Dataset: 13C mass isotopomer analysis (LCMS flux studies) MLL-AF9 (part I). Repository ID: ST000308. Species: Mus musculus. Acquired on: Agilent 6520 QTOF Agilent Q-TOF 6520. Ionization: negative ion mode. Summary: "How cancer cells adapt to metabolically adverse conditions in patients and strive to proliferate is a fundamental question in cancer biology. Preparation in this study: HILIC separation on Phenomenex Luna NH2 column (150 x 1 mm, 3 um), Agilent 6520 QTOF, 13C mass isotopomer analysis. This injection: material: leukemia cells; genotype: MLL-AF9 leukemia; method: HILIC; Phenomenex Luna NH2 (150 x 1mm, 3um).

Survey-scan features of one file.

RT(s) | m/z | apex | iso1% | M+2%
1979 | 330.081 | 1.7e3 | - | -
1980 | 393.278 | 1.6e3 | - | -
1981 | 769.582 | 1.4e3 | - | -
1982 | 736.531 | 3.2e3 | - | -
1982 | 634.487 | 1.5e3 | - | -
1983 | 274.051 | 2.1e3 | - | -
1983 | 655.559 | 1.7e3 | - | -
1983 | 703.514 | 1.7e3 | - | -
1985 | 848.632 | 2.4e3 | - | -
1985 | 629.537 | 1.9e3 | - | -
1985 | 679.535 | 1.6e3 | - | -
1986 | 271.153 | 1.4e3 | - | -
1987 | 625.458 | 3.3e3 | 55 | -
1987 | 687.602 | 2.5e3 | - | -
1988 | 718.533 | 1.8e3 | - | -
1989 | 833.637 | 1.3e3 | - | -
1991 | 326.035 | 2.4e3 | - | -
1992 | 630.539 | 1.7e3 | - | -
1993 | 631.483 | 1.7e3 | - | -
1993 | 389.302 | 1.4e3 | - | -
1993 | 271.157 | 1.3e3 | - | -
1994 | 311.167 | 1.5e3 | - | -
1994 | 850.648 | 1.3e3 | - | -
1994 | 672.573 | 1.3e3 | - | -
1995 | 359.112 | 1.4e3 | - | -
1995 | 705.536 | 1.3e3 | - | -
1996 | 271.153 | 1.4e3 | - | -
1996 | 862.648 | 1.3e3 | - | -
1996 | 227.200 | 1.3e3 | - | -
1997 | 850.657 | 1.3e3 | - | -
1999 | 828.585 | 2.1e3 | - | -
2000 | 345.087 | 3.1e3 | - | -
2001 | 703.516 | 1.7e3 | - | -
2001 | 727.540 | 1.4e3 | - | -
2001 | 836.630 | 1.3e3 | - | -
2003 | 359.116 | 1.7e3 | - | -
2004 | 249.976 | 1.4e3 | - | -
2004 | 388.133 | 1.3e3 | - | -
2004 | 575.496 | 1.2e3 | - | -
2005 | 249.972 | 1.4e3 | - | -
2006 | 443.234 | 2.7e3 | - | -
2007 | 215.031 | 1.5e3 | - | -
2007 | 311.168 | 1.4e3 | - | -
2010 | 824.551 | 1.8e3 | - | -
2010 | 331.100 | 1.6e3 | - | -
2010 | 655.557 | 1.5e3 | - | -
2010 | 423.091 | 1.4e3 | - | -
2010 | 665.528 | 1.3e3 | - | -
2012 | 700.593 | 1.4e3 | - | -
2014 | 517.148 | 1.7e3 | - | -
2014 | 672.583 | 1.2e3 | - | -
2015 | 332.916 | 1.4e3 | - | -
2018 | 199.170 | 1.4e3 | - | -
2018 | 331.102 | 1.3e3 | - | -
2019 | 627.465 | 1.4e3 | - | -
2020 | 465.151 | 4.7e3 | - | -
2022 | 675.336 | 1.6e3 | - | -
2022 | 752.550 | 1.4e3 | - | -
2024 | 824.525 | 1.9e3 | - | -
2024 | 631.492 | 1.6e3 | - | -
2024 | 649.470 | 1.5e3 | - | -
2025 | 774.556 | 2.4e3 | - | -
2026 | 443.230 | 2.6e3 | - | -
2026 | 345.090 | 2.5e3 | - | -
2027 | 544.485 | 1.4e3 | - | -
2029 | 388.130 | 1.4e3 | - | -
2031 | 676.501 | 1.8e3 | - | -
2031 | 423.093 | 1.4e3 | - | -
2032 | 345.089 | 2.7e3 | 21 | -
2033 | 407.153 | 1.4e3 | - | -
2034 | 823.583 | 2.1e3 | - | -
2035 | 664.534 | 1.7e3 | - | -
2036 | 259.919 | 1.5e3 | - | -
2036 | 248.043 | 1.3e3 | - | -
2039 | 261.054 | 1.5e3 | - | -
2043 | 890.639 | 3.5e3 | - | -
2044 | 443.234 | 2.3e3 | 43 | -
2044 | 779.588 | 2.3e3 | - | -
2044 | 776.562 | 1.2e3 | - | -
2049 | 719.530 | 1.4e3 | - | -
2051 | 443.236 | 2.2e3 | - | -
2051 | 261.057 | 1.5e3 | - | -
2051 | 393.278 | 1.3e3 | - | -
2052 | 331.098 | 1.5e3 | - | -
2059 | 690.518 | 1.3e3 | - | -
2061 | 443.235 | 2.2e3 | - | -
2061 | 466.150 | 1.9e3 | - | -
2063 | 826.503 | 1.5e3 | - | -
2063 | 630.530 | 1.3e3 | - | -
2064 | 466.155 | 2.1e3 | - | -
2064 | 634.486 | 1.3e3 | - | -
2065 | 676.508 | 1.4e3 | - | -
2065 | 639.212 | 1.3e3 | - | -
2067 | 821.598 | 2.2e3 | - | -
2067 | 629.506 | 1.6e3 | - | -
2067 | 631.484 | 1.4e3 | - | -
2069 | 271.152 | 1.3e3 | - | -
2071 | 629.515 | 1.7e3 | - | -
2071 | 445.230 | 1.3e3 | - | -
2073 | 866.591 | 1.3e3 | - | -
2074 | 141.016 | 1.4e3 | - | -
2076 | 704.587 | 1.3e3 | - | -
2078 | 821.608 | 2.2e3 | - | -
2079 | 630.524 | 1.4e3 | - | -
2080 | 466.150 | 1.8e3 | - | -
2080 | 261.054 | 1.7e3 | - | -
2083 | 605.465 | 2.3e3 | - | -
2085 | 525.141 | 1.4e3 | - | -
2087 | 443.236 | 1.8e3 | - | -
2087 | 703.519 | 1.4e3 | - | -
2087 | 704.596 | 1.3e3 | - | -
2088 | 289.056 | 1.8e3 | - | -
2092 | 826.499 | 1.5e3 | - | -
2093 | 604.484 | 1.9e3 | - | -
